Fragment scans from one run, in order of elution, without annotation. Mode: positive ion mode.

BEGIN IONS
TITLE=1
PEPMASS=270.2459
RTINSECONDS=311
270.243 100
254.969 3
254.917 5
249.056 4
234.916 4
233.156 3
232.988 3
227.039 5
203.974 3
199.126 5
198.032 4
167.025 3
154.897 6
137.980 5
110.035 3
84.929 5
END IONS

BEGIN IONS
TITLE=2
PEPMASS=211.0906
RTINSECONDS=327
211.091 100
196.913 10
188.915 4
183.110 9
154.036 8
138.170 4
138.086 12
134.918 6
99.063 11
98.028 17
86.066 16
81.996 6
END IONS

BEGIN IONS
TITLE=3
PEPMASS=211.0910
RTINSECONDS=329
211.090 100
209.073 7
183.094 5
175.981 9
174.066 7
154.034 14
107.020 6
98.029 5
86.069 13
END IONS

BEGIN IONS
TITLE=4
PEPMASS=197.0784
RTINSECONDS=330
197.076 100
186.033 15
169.080 11
164.983 7
161.998 7
154.900 9
154.030 8
150.918 12
124.074 7
123.048 11
100.044 5
END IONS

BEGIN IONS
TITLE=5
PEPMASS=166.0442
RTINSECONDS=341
166.045 25
160.985 7
149.027 5
148.973 7
143.961 5
134.018 5
125.951 7
121.048 16
120.047 100
103.024 5
102.938 6
101.959 5
84.932 14
END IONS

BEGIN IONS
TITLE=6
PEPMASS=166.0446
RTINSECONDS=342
166.042 18
156.077 5
139.089 5
131.011 8
125.005 5
120.047 100
84.933 19
END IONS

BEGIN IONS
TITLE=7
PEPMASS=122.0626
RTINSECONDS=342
122.064 25
106.042 10
105.038 100
103.025 4
END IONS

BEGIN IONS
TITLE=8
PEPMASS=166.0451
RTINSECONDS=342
166.047 24
161.965 8
153.031 8
149.019 5
147.081 8
143.959 27
131.008 6
125.950 13
120.049 100
107.018 14
102.009 10
91.025 11
END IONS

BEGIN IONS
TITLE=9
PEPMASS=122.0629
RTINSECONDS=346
122.063 20
106.043 11
105.040 100
END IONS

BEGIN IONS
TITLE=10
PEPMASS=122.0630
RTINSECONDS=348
122.063 34
106.042 16
105.040 100
END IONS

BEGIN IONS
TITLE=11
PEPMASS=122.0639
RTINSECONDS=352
122.064 17
106.043 15
105.041 100
103.042 6
79.017 5
END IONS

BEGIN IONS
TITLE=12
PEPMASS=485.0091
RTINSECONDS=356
485.011 100
478.882 3
464.115 3
443.211 3
400.670 3
392.105 3
382.145 3
365.023 3
347.123 3
336.908 2
335.896 4
331.983 4
329.930 3
309.020 3
300.987 2
300.846 3
299.002 2
289.075 2
284.936 3
261.900 3
227.000 1
225.006 7
223.016 3
190.856 4
177.969 2
END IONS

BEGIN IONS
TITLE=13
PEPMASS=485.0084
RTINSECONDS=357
485.009 100
465.949 1
458.106 2
448.980 2
440.891 1
434.889 2
426.698 1
412.937 2
395.009 2
389.948 2
388.794 2
381.273 3
371.961 2
356.000 1
340.819 1
336.856 1
335.883 1
330.997 2
326.847 2
314.000 2
304.117 1
300.996 2
299.009 2
278.868 1
233.076 2
223.036 2
206.991 2
202.923 1
194.976 2
187.067 1
178.925 1
149.010 1
112.968 2
110.032 1
86.075 2
82.983 2
END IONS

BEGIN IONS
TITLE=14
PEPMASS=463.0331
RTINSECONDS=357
419.191 6
404.834 7
371.017 15
360.962 9
354.993 15
310.868 9
300.991 8
299.998 7
298.998 100
297.015 26
282.971 21
268.910 6
266.944 9
264.969 10
250.028 9
248.925 6
241.047 7
229.105 7
228.948 9
226.970 12
225.994 31
224.992 75
224.013 21
223.924 7
223.014 48
218.982 9
208.965 15
206.982 17
204.971 8
198.909 7
190.956 12
186.958 6
180.938 6
180.905 6
150.990 6
147.954 8
END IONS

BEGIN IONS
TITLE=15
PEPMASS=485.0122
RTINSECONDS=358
485.010 100
473.720 2
473.110 2
439.763 2
439.352 2
437.839 3
433.984 2
409.782 2
407.257 2
403.890 4
396.906 2
391.033 3
389.888 3
382.960 2
379.456 4
371.010 3
357.016 3
350.967 2
341.784 3
318.908 2
303.140 3
301.125 3
298.009 2
289.048 3
288.815 2
281.833 2
242.112 2
223.000 3
222.974 3
212.872 2
209.851 2
197.009 2
158.019 3
129.016 4
120.980 2
83.059 3
END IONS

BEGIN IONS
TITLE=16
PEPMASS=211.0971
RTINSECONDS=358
211.098 100
194.066 4
182.980 4
172.890 4
166.910 7
164.056 5
156.850 6
154.038 3
153.021 4
149.015 7
148.976 7
135.083 7
130.972 6
98.036 12
86.069 16
81.008 5
END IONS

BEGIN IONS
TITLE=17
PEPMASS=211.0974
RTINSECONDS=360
211.096 100
206.931 3
193.073 3
187.978 5
185.886 6
183.114 5
155.118 5
86.074 22
END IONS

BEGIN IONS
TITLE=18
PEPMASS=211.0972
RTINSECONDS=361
211.096 100
183.109 6
181.995 7
171.987 4
166.085 5
165.019 3
154.034 11
115.067 5
110.032 5
109.080 6
98.032 18
86.071 19
83.000 5
END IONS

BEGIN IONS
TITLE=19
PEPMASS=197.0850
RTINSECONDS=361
197.084 100
192.872 6
190.941 8
174.935 7
169.110 15
154.040 10
141.103 6
124.078 9
103.926 14
98.033 13
END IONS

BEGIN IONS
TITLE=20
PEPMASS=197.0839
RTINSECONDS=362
197.083 100
180.061 8
169.090 26
162.039 14
152.070 14
END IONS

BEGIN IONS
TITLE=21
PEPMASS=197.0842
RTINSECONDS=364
197.083 100
170.100 7
169.089 16
154.048 8
153.160 4
151.069 10
136.908 10
78.959 13
END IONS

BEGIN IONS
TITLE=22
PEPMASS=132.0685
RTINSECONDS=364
132.066 10
128.951 7
115.936 7
96.979 8
86.070 100
END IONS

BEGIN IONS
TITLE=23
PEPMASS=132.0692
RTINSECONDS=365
132.071 39
115.935 6
109.987 7
109.096 7
108.988 5
107.917 6
104.921 8
96.981 11
87.075 6
86.070 100
END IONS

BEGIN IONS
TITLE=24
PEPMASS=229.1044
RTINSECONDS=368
229.106 100
212.111 7
194.060 10
183.110 24
181.051 14
177.918 9
147.957 9
117.916 11
116.921 15
115.059 11
END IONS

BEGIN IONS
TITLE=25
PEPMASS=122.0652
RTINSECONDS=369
122.063 28
108.923 9
106.044 13
105.041 100
97.985 7
79.028 9
END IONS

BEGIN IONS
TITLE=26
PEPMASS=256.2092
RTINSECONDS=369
256.211 100
254.110 5
253.855 4
237.169 4
229.997 5
221.108 12
190.952 5
184.949 6
163.111 15
149.103 7
142.014 9
135.081 6
132.932 4
115.934 9
103.054 6
83.036 14
END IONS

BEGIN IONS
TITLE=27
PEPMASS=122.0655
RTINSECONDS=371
122.065 39
106.044 7
105.041 100
79.029 13
END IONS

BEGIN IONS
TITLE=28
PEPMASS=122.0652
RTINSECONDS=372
122.065 22
106.043 11
105.041 100
END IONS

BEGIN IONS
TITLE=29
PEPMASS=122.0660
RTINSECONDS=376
122.066 21
106.046 14
105.041 100
103.025 5
END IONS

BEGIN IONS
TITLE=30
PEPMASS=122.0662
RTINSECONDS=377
122.068 35
106.986 5
106.045 13
105.042 100
END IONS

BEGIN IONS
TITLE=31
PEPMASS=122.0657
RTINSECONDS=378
122.068 25
105.041 100
103.027 6
79.029 5
END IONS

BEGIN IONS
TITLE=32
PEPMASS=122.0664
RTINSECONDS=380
122.068 22
106.045 11
105.042 100
END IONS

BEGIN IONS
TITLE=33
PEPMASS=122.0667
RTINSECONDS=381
122.067 20
106.044 10
105.042 100
79.032 5
END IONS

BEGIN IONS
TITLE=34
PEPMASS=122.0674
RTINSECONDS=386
122.069 17
118.940 5
105.044 100
79.033 14
END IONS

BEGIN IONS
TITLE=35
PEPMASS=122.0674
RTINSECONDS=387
122.068 25
106.049 4
105.043 100
105.015 4
103.028 11
79.029 6
END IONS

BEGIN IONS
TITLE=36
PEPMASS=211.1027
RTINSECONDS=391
211.104 100
194.081 9
184.104 10
182.079 7
166.061 8
161.973 5
155.121 7
140.108 7
114.063 9
98.070 12
86.073 32
82.004 9
END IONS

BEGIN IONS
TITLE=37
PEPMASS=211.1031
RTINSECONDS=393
211.103 100
183.113 7
154.042 11
139.100 6
133.944 5
115.067 5
86.070 11
END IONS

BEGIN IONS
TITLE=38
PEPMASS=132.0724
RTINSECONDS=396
132.072 17
117.935 6
116.009 5
115.934 7
88.979 7
87.074 11
86.073 100
END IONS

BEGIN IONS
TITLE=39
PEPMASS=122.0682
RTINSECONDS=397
122.069 36
106.050 11
105.044 100
END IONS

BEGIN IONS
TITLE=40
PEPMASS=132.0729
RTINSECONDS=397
132.072 39
108.992 13
105.990 6
86.074 100
END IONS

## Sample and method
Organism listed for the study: Homo sapiens
MS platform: maXis
Preparation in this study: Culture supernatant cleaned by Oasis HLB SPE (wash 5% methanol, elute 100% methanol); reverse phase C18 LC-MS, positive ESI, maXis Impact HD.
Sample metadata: method: C18 reverse phase, positive ESI, maXis Impact HD; setting: aerobic; extract: SPE, 100% methanol elution; strain: Enterococcus faecalis R712; medium: tryptic soy broth; material: culture supernatant
Dataset: HMP cultures full set
Tags: bacteria, cultures, gut
